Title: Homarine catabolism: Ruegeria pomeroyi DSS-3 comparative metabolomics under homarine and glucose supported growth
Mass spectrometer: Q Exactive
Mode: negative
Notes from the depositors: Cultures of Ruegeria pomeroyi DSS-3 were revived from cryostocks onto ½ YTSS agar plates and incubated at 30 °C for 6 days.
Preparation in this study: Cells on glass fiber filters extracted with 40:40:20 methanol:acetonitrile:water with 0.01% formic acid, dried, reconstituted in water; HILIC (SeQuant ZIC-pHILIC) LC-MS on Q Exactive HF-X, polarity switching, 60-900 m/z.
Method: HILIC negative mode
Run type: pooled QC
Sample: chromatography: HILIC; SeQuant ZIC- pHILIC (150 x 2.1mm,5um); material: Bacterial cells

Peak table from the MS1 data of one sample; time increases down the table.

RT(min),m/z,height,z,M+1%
0.07,87.0187,3.3e5,-,-
0.07,159.0667,3.3e5,-,-
0.07,112.9981,3.2e5,-,-
0.07,71.0126,3.1e5,-,-
0.07,63.9913,2.3e5,-,-
0.07,112.0140,2.1e5,-,-
0.07,115.0025,1.9e5,-,-
0.07,138.0186,1.5e5,-,-
0.07,102.0548,1.5e5,-,-
0.07,71.0238,1.1e5,-,-
0.07,89.0232,1.1e5,-,-
0.07,148.0145,9.4e4,-,-
0.07,103.9190,9.2e4,-,-
0.07,229.0730,8.6e4,-,-
0.07,101.9820,7.4e4,-,-
0.07,109.0283,6.3e4,-,-
0.07,228.0502,6.1e4,-,-
0.07,73.0282,3.4e5,-,-
0.07,99.0551,3.4e5,-,-
0.07,85.0282,3.3e5,-,-
0.07,158.0074,1.9e5,-,-
0.07,115.0389,1.7e5,-,-
0.07,61.0168,1.3e5,-,-
0.07,61.0007,1.1e5,-,-
0.07,101.0596,9.4e4,-,-
0.07,129.0545,6.3e4,-,-
0.10,141.0004,2.9e5,-,-
0.10,79.9561,2.9e5,-,-
0.10,182.0273,2.5e5,-,-
0.10,184.0066,2.5e5,-,-
0.10,156.9956,2.3e5,-,-
0.10,80.9156,2.2e5,-,-
0.10,78.9176,1.5e5,-,-
0.10,228.0694,9.6e4,-,-
0.10,124.0868,9.4e4,-,-
0.10,208.0433,5.9e4,-,-
0.11,84.0191,3.6e5,-,-
0.11,139.0502,3.5e5,-,-
0.11,126.0298,3.4e5,-,-
0.11,87.0187,3.4e5,-,-
0.11,120.0555,3.4e5,-,-
0.11,127.0502,3.3e5,-,-
0.11,141.0295,3.1e5,-,-
0.11,131.0352,3.1e5,-,-
0.11,112.0140,3.1e5,-,-
0.11,99.0551,2.8e5,-,-
0.11,112.0392,2.6e5,-,-
0.11,126.0185,2.6e5,-,-
0.11,96.0554,2.5e5,-,-
0.11,128.0342,2.4e5,-,-
0.11,115.0137,2.4e5,-,-
0.11,67.0289,2.3e5,-,-
0.11,129.0294,2.2e5,-,-
0.11,102.0184,2.1e5,-,-
0.11,101.0344,2.1e5,-,-
0.11,71.0126,2.0e5,-,-
0.11,116.0341,1.8e5,-,-
0.11,89.0132,1.7e5,-,-
0.11,79.0289,1.6e5,-,-
0.11,138.0185,1.1e5,-,-
0.11,115.0389,1.0e5,-,-
0.11,89.0231,9.3e4,-,-
0.11,124.0392,8.8e4,-,-
0.11,103.0137,7.5e4,-,-
0.11,128.0090,6.9e4,-,-
0.11,126.0661,5.5e4,-,-
0.12,139.9370,3.3e5,-,-
0.12,101.0231,3.3e5,-,-
0.12,88.0391,3.0e5,-,-
0.12,63.9913,2.9e5,-,-
0.12,62.9841,2.2e5,-,-
0.12,132.9283,2.1e5,-,-
0.12,112.9844,2.1e5,-,-
0.12,125.8988,1.8e5,-,-
0.12,111.9362,1.3e5,-,-
0.12,115.0024,1.2e5,-,-
0.12,281.2484,1.2e5,-,-
0.12,112.0504,1.0e5,-,-
0.12,61.0163,8.7e4,-,-
0.12,271.2279,5.8e4,-,-
0.13,105.9347,6.2e4,-,-
0.14,146.0713,5.9e4,-,-
0.14,336.3270,9.5e4,-,-
0.15,107.0432,2.4e5,-,-
0.15,101.0595,1.1e5,-,-
0.15,186.0777,1.0e5,-,-
0.15,134.0713,7.9e4,-,-
0.15,172.0620,7.5e4,-,-
0.15,227.2012,7.3e4,-,-
0.15,109.0507,5.7e4,-,-
0.15,118.9170,9.5e4,-,-
0.16,92.0493,7.0e4,-,-
0.16,108.0555,1.1e5,-,-
0.16,123.9007,1.1e5,-,-
0.17,61.0006,1.1e5,-,-
0.17,162.0776,7.0e4,-,-
0.17,205.1592,1.5e5,-,-
0.17,139.9370,7.5e4,-,-
0.17,61.1154,6.2e4,-,-
0.18,85.9983,2.1e5,-,-
0.18,157.0148,2.4e5,-,-
0.18,87.0438,1.5e5,-,-
0.18,123.9009,1.3e5,-,-
0.19,102.0548,1.1e5,-,-
0.21,139.9370,6.9e4,-,-
0.22,110.0352,1.9e5,-,-
0.22,61.0163,9.8e4,-,-
0.22,136.8905,8.1e4,-,-
0.23,96.9762,1.1e5,-,-
0.24,91.0208,9.7e4,-,-
0.25,61.0166,1.9e5,-,-
0.25,129.0909,6.7e4,-,-
0.26,123.9009,1.3e5,-,-
0.26,95.9789,1.8e5,-,-
0.26,109.9408,6.7e4,-,-
0.29,162.0663,7.2e4,-,-
0.29,144.0556,6.7e4,-,-
0.29,175.0617,6.6e4,-,-
0.29,121.0508,1.8e5,-,-
0.29,135.0665,5.6e4,-,-
0.30,123.9009,1.3e5,-,-
0.30,118.9170,6.1e4,-,-
0.32,80.9639,3.6e5,-,-
0.34,61.0167,1.2e5,-,-
0.34,146.9649,2.0e5,-,-
0.36,86.0235,2.6e5,-,-
0.36,130.9301,9.2e4,-,-
0.36,239.8709,6.2e4,-,-
0.37,123.9009,1.4e5,-,-
0.38,85.9983,1.4e5,-,-
0.38,61.0170,1.4e5,-,-
0.38,240.8704,1.5e5,-,-
0.39,132.0556,3.0e5,-,-
0.42,80.9639,2.9e5,-,-
0.42,234.8716,9.2e4,-,-
0.43,96.9588,3.5e5,-,-
0.43,101.0232,6.7e4,-,-
0.43,132.0556,2.7e5,-,-
0.45,108.0191,6.5e4,-,-
0.45,114.0184,6.2e4,-,-
0.46,61.0164,9.5e4,-,-
0.46,61.0171,1.8e5,-,-
0.47,85.9983,1.3e5,-,-
0.47,100.9843,5.9e4,-,-
0.48,92.0241,2.7e5,-,-
0.49,86.0234,2.3e5,1,7
0.49,141.0001,6.5e4,-,-
0.49,132.0556,3.3e5,-,-
0.49,122.0348,1.0e5,-,-
0.49,186.0777,8.8e4,-,-
0.50,237.8708,9.6e4,-,-
0.51,96.9588,3.3e5,-,-
0.51,96.0078,8.2e4,-,-
0.51,61.0165,1.2e5,-,-
0.51,215.0736,1.3e5,-,-
0.52,114.0184,7.7e4,-,-
0.52,144.0556,6.7e4,-,-
0.53,122.0348,9.2e4,-,-
0.55,86.0235,2.4e5,-,-
0.55,123.9009,1.0e5,-,-
0.56,61.0164,1.0e5,-,-
0.56,96.9588,2.9e5,-,-
0.57,80.9639,2.5e5,-,-
0.57,242.8727,6.4e4,-,-
0.57,61.0169,1.4e5,-,-
0.58,121.0507,1.7e5,-,-
0.59,132.0556,3.3e5,-,-
0.59,82.9529,7.2e4,-,-
0.60,123.9009,1.2e5,-,-
0.60,61.0169,9.8e4,-,-
0.60,80.9639,2.6e5,-,-
0.60,157.1224,1.1e5,-,-
0.61,107.0355,2.3e5,-,-
0.61,238.8697,1.1e5,-,-
0.61,236.8700,6.6e4,-,-
0.62,65.9973,1.3e5,-,-
0.62,69.0081,5.9e4,-,-
0.62,125.0345,5.5e4,-,-
0.62,122.0348,9.3e4,-,-
0.63,80.9639,2.5e5,-,-
0.63,199.1698,8.2e4,-,-
0.64,96.9588,2.5e5,-,-
0.65,86.0234,2.1e5,-,-
0.65,66.0084,1.3e5,-,-
0.65,186.0777,1.1e5,-,-
0.65,177.0772,8.5e4,-,-
0.66,61.0165,1.1e5,-,-
0.67,120.0555,3.6e5,1,6
0.67,145.0509,2.6e5,-,-
0.67,105.0445,2.5e5,-,-
0.67,121.0507,2.3e5,-,-
0.67,130.0399,2.2e5,-,-
0.67,133.0508,2.0e5,-,-
0.67,163.0616,1.8e5,-,-
0.67,123.0552,1.8e5,-,-
0.67,136.0505,1.8e5,-,-
0.67,131.0352,1.8e5,-,-
0.67,171.0667,1.6e5,-,-
0.67,148.0506,1.6e5,-,-
0.67,147.0666,1.5e5,-,-
0.67,150.0663,1.5e5,-,-
0.67,159.0667,1.3e5,-,-
0.67,108.0554,1.1e5,-,-
0.67,146.0713,1.0e5,-,-
0.67,90.0085,9.6e4,-,-
0.67,175.0617,9.4e4,-,-
0.67,144.0556,9.4e4,-,-
0.67,162.0664,8.6e4,-,-
0.67,116.0242,8.0e4,-,-
0.67,93.0081,8.0e4,-,-
0.67,172.0619,8.0e4,-,-
0.67,173.0822,7.4e4,-,-
0.67,189.0773,7.0e4,-,-
0.67,162.0775,7.0e4,-,-
0.67,134.0712,6.9e4,-,-
0.67,135.0665,6.9e4,-,-
0.67,149.0458,6.6e4,-,-
0.67,161.0823,5.5e4,-,-
0.67,157.0510,1.4e5,1,12
0.67,107.0238,8.8e4,-,-
0.67,119.0602,6.0e4,-,-
0.67,198.0778,5.7e4,-,-
0.67,89.0132,5.6e4,-,-
0.69,92.0241,3.0e5,-,-
0.69,96.9588,2.5e5,-,-
0.69,86.0234,2.2e5,-,-
0.69,108.0190,5.8e4,-,-
0.70,61.0167,1.4e5,-,-
0.71,91.0208,8.4e4,-,-
0.72,90.0085,6.0e4,-,-
0.72,82.0398,3.0e5,-,-
0.73,473.2822,6.9e4,1,32
0.73,95.9789,2.0e5,-,-
0.73,158.0073,1.6e5,-,-
0.74,123.9009,9.4e4,-,-
0.74,61.0166,1.1e5,-,-
0.76,123.0552,1.2e5,-,-
0.76,95.9789,1.8e5,-,-
0.83,61.0171,1.6e5,-,-
0.84,123.9008,8.8e4,-,-
0.84,95.9789,2.1e5,-,-
0.85,80.9639,2.2e5,-,-
0.86,61.0167,1.4e5,-,-
0.86,235.9531,6.7e4,-,-
0.86,214.0810,8.2e4,-,-
0.88,82.0479,6.6e4,-,-
0.89,123.9009,9.3e4,-,-
0.89,86.0234,2.1e5,-,-
0.90,107.0431,2.1e5,-,-
0.90,120.0555,2.1e5,1,8
0.90,123.0552,1.3e5,-,-
0.90,124.0504,1.2e5,-,-
0.90,186.0777,1.0e5,-,-
0.90,138.0662,1.0e5,-,-
0.90,66.0085,9.6e4,-,-
0.90,108.0191,7.7e4,-,-
0.90,177.0773,7.2e4,-,-
0.90,82.9529,5.6e4,-,-
0.92,97.0394,7.0e4,-,-
0.93,61.0177,9.9e4,-,-
0.94,61.0163,1.9e5,-,-
0.95,61.0168,1.6e5,-,-
0.96,116.9273,2.7e5,-,-
0.97,95.9789,2.2e5,-,-
0.98,122.0347,8.8e4,-,-
0.99,86.0234,2.0e5,-,-
1.02,61.0162,1.3e5,-,-
1.03,122.0348,7.9e4,-,-
1.04,61.0167,2.0e5,-,-
1.05,61.0167,1.9e5,-,-
1.06,116.9273,2.7e5,-,-
1.07,66.0085,9.3e4,-,-
1.07,90.0085,6.8e4,-,-
1.07,108.0191,6.1e4,-,-
1.07,61.0169,1.8e5,-,-
1.08,95.9789,2.3e5,-,-
1.09,86.0235,2.0e5,-,-
1.09,61.0006,8.7e4,-,-
1.09,141.0002,5.6e4,-,-
1.10,61.0011,6.9e4,-,-
1.11,132.0556,3.2e5,-,-
1.11,121.0507,1.7e5,-,-
1.12,100.9448,1.3e5,-,-
1.12,61.0167,8.3e4,-,-
1.13,141.0002,6.1e4,-,-
1.14,235.1210,9.4e4,-,-
1.17,61.0171,9.0e4,-,-
1.18,115.0752,1.2e5,-,-
1.19,87.0438,1.3e5,-,-
1.19,61.0167,1.3e5,-,-
1.22,80.9639,1.9e5,-,-
1.22,61.0167,1.8e5,-,-
1.23,105.0445,1.9e5,-,-
1.23,120.0555,1.9e5,-,-
1.24,61.0169,2.1e5,-,-
1.25,611.2549,1.5e5,1,34
1.25,61.0165,1.4e5,-,-
1.25,265.1478,1.4e5,-,-
1.25,481.0344,8.1e4,-,-
1.26,567.2289,2.3e5,-,-
1.26,116.9273,2.3e5,-,-
1.26,123.9009,8.9e4,-,-
1.26,365.0601,1.1e5,-,-
1.26,401.0271,8.7e4,-,-
1.26,426.9674,8.1e4,-,-
1.27,138.0662,8.8e4,-,-
1.27,108.0554,8.3e4,-,-
1.27,177.0772,6.9e4,-,-
1.27,351.0446,2.8e5,-,-
1.27,315.0636,1.1e5,-,-
1.27,122.0348,9.7e4,-,-
1.27,66.0085,8.5e4,-,-
1.27,97.0394,7.0e4,-,-
1.28,417.0221,1.2e5,-,-
1.30,61.0164,1.2e5,-,-
1.31,568.2322,6.5e4,-,-
1.31,301.0478,2.1e5,1,10
1.32,287.0322,9.7e4,-,-
1.32,337.0149,6.6e4,-,-
1.32,61.0170,1.7e5,-,-
1.32,168.9885,6.1e4,-,-
1.34,353.0097,1.3e5,-,-
1.34,241.1440,6.8e4,-,-
1.34,293.1757,1.6e5,1,24
1.35,248.0798,9.1e4,2,29
1.35,273.0024,6.4e4,-,-
1.35,80.9639,1.9e5,-,-
1.35,237.0351,1.3e5,-,-
1.36,150.0663,7.7e4,-,-
1.37,122.0347,7.7e4,-,-
1.37,61.0172,1.2e5,-,-
1.38,61.0166,1.7e5,-,-
1.39,401.0874,8.3e4,-,-
1.39,98.0235,1.1e5,-,-
1.40,71.0125,5.5e4,-,-
1.41,122.0348,6.6e4,-,-
1.41,146.0714,5.6e4,-,-
1.42,116.9273,2.1e5,-,-
1.42,162.9814,1.0e5,-,-
1.44,171.1381,1.2e5,-,-
1.44,61.0173,8.0e4,-,-
1.44,96.0078,5.5e4,-,-
1.45,173.1174,8.9e4,1,12
1.46,199.1333,2.3e5,1,15
1.48,288.9973,1.0e5,-,-
1.49,61.0166,1.4e5,-,-
1.50,61.0167,1.8e5,-,-
1.51,319.1396,1.3e5,1,28
1.51,365.2542,5.5e4,-,-
1.51,177.0773,5.6e4,-,-
1.52,61.0172,1.7e5,-,-
1.52,122.0348,6.5e4,-,-
1.54,82.0401,1.8e5,-,-
1.54,61.0007,1.0e5,-,-
1.55,66.0084,7.6e4,-,-
1.56,132.0556,3.1e5,-,-
1.57,129.0909,2.8e5,-,-
1.57,95.9789,2.5e5,-,-
1.57,179.0340,6.9e4,-,-
1.58,185.1175,8.0e4,-,-
1.59,116.9273,2.1e5,-,-
1.59,108.0554,8.3e4,-,-
1.59,107.0238,8.2e4,-,-
1.59,122.0348,8.1e4,-,-
1.59,108.0190,6.7e4,-,-
1.59,173.0823,6.2e4,-,-
1.59,61.0358,5.6e4,-,-
1.59,103.0388,8.5e4,-,-
1.59,114.9351,7.0e4,-,-
1.60,197.0812,6.2e4,-,-
1.61,113.0756,1.1e5,-,-
1.62,95.9789,2.8e5,-,-
1.62,242.1758,6.2e4,-,-
1.62,159.0066,5.5e4,-,-
1.64,61.0173,6.2e4,-,-
1.64,80.9639,1.6e5,-,-
1.65,165.0400,2.2e5,-,-
1.66,61.0165,1.1e5,-,-
1.66,171.1018,2.7e5,1,10
1.66,333.1191,7.5e4,-,-
1.67,96.9762,2.0e5,-,-
1.68,121.0509,9.3e4,-,-
1.69,61.0167,1.7e5,-,-
1.71,61.0171,1.2e5,-,-
1.71,112.9844,1.5e5,-,-
1.71,227.0919,1.0e5,-,-
1.71,207.0116,8.1e4,-,-
1.72,381.0889,1.1e5,-,-
1.73,138.0662,7.3e4,-,-
1.73,61.0011,5.9e4,-,-
1.74,132.0556,3.3e5,-,-
1.74,171.0667,1.2e5,-,-
1.74,186.0777,1.1e5,-,-
1.74,122.0348,8.2e4,-,-
1.74,90.0085,7.3e4,-,-
1.74,144.0556,6.8e4,-,-
1.74,198.0778,5.7e4,-,-
1.75,61.0164,1.4e5,-,-
1.75,214.0812,8.0e4,-,-
1.75,61.0169,1.2e5,-,-
